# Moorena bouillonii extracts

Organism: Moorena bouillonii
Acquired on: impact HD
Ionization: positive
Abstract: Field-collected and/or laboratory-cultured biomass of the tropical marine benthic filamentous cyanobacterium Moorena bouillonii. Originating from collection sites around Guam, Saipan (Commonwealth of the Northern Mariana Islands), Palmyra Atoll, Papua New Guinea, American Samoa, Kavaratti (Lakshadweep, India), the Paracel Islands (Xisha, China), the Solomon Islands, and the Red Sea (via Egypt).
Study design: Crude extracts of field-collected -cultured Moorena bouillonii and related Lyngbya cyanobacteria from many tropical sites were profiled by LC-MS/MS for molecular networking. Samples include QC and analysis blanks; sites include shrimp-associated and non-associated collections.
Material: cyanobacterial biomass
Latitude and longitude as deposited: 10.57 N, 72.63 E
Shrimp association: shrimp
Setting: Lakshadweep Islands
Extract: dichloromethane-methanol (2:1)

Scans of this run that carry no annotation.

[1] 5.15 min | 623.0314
Top | 623.0317
High | 540.0040
Mid | 558.0146 / 550.2566 / 477.9849
Low | 606.2777 / 605.2751 / 551.2585 / 545.2532 / 541.0040 / 475.9897 / 455.9825 / 415.9669 / 393.9625

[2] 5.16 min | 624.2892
Top | 622.0288
Mid | 540.0043
Low | 624.2894 / 605.2748 / 558.0147 / 550.2562 / 545.2528 / 477.9856 / 475.9902 / 455.9832 / 393.9631

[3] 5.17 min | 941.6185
Top | 446.3195
High | 482.2966
Mid | 484.2953 / 483.2991 / 447.3226 / 400.2910 / 364.3133
Low | 485.2963 / 448.3242 / 402.2895 / 401.2973 / 365.3161

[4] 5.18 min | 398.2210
Top | 398.2204 / 362.2420
Mid | 363.2456 / 182.0433 / 169.0341 / 126.0111
Low | 364.3136 / 364.2438 / 340.1763 / 304.1982 / 238.1092 / 224.0952 / 210.0745 / 196.0588 / 183.0475 / 170.0428 / 168.0265 / 144.0568 / 127.0174 / 113.0013 / 111.9936

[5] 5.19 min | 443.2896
Top | 364.3115
Mid | 365.3154 / 213.0728 / 211.0941 / 187.0578 / 175.1276 / 109.0730
Low | 441.3172 / 378.3363 / 279.1268 / 253.1022 / 239.0909 / 227.0872 / 223.0938 / 187.1267 / 185.0776 / 176.1303 / 171.0607 / 148.0722 / 145.0771 / 143.0747 / 135.0924 / 121.0393 / 107.0578 / 105.0440 / 95.0549 / 93.0401 / 91.0222

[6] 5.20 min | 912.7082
Top | 912.7062
Mid | 446.3171
Low | 910.6528 / 909.6523 / 800.6110 / 674.5244 / 672.5117 / 617.3984 / 616.3880 / 518.2605 / 516.2613 / 503.3013 / 484.2931 / 483.2964 / 482.2953 / 479.2637 / 455.3452 / 451.3004 / 447.3254 / 436.2463 / 377.2362 / 377.2035 / 376.2033 / 364.3138 / 263.1334 / 262.1244 / 224.1453 / 104.0796

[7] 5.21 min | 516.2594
Top | 434.2531
High | 436.2510 / 398.2753
Mid | 435.2557 / 400.2724 / 399.2796
Low | 516.2591 / 482.2812 / 481.2822 / 480.2815 / 438.2491 / 437.2528 / 401.2758

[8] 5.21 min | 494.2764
Top | 434.2529
High | 462.2477 / 436.2500 / 398.2752
Mid | 464.2470 / 460.2153 / 442.2041 / 435.2565 / 426.2720 / 406.2269 / 400.2749 / 399.2780 / 162.0896
Low | 494.2772 / 465.2538 / 463.2530 / 444.1991 / 443.2080 / 438.2494 / 437.2521 / 428.2685 / 427.2701 / 420.2371 / 407.2289 / 401.2755 / 237.0657 / 144.0789 / 102.0628

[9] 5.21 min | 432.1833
Top | 396.2053
High | 432.1825 / 398.2034
Mid | 397.2084 / 169.0335
Low | 399.2072 / 393.3147 / 392.3094 / 360.2256 / 338.1599 / 302.1831 / 182.0423 / 168.0261 / 126.0102 / 120.0544 / 105.0421

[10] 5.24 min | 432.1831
Top | 396.2051
High | 432.1827
Mid | 398.2032 / 397.2089 / 169.0343
Low | 399.2085 / 393.3123 / 392.3077 / 360.2264 / 338.1611 / 182.0435 / 170.0400 / 168.0260 / 126.0115

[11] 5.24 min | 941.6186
Top | 446.3192
High | 482.2967
Mid | 484.2953 / 483.3002 / 447.3225 / 364.3131
Low | 485.2982 / 448.3240 / 400.2910 / 365.3153

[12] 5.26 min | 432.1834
Top | 396.2056
High | 432.1836
Mid | 398.2026 / 397.2099 / 169.0343
Low | 399.2045 / 360.2268 / 338.1616 / 210.0769 / 182.0431 / 170.0387 / 168.0272 / 126.0105
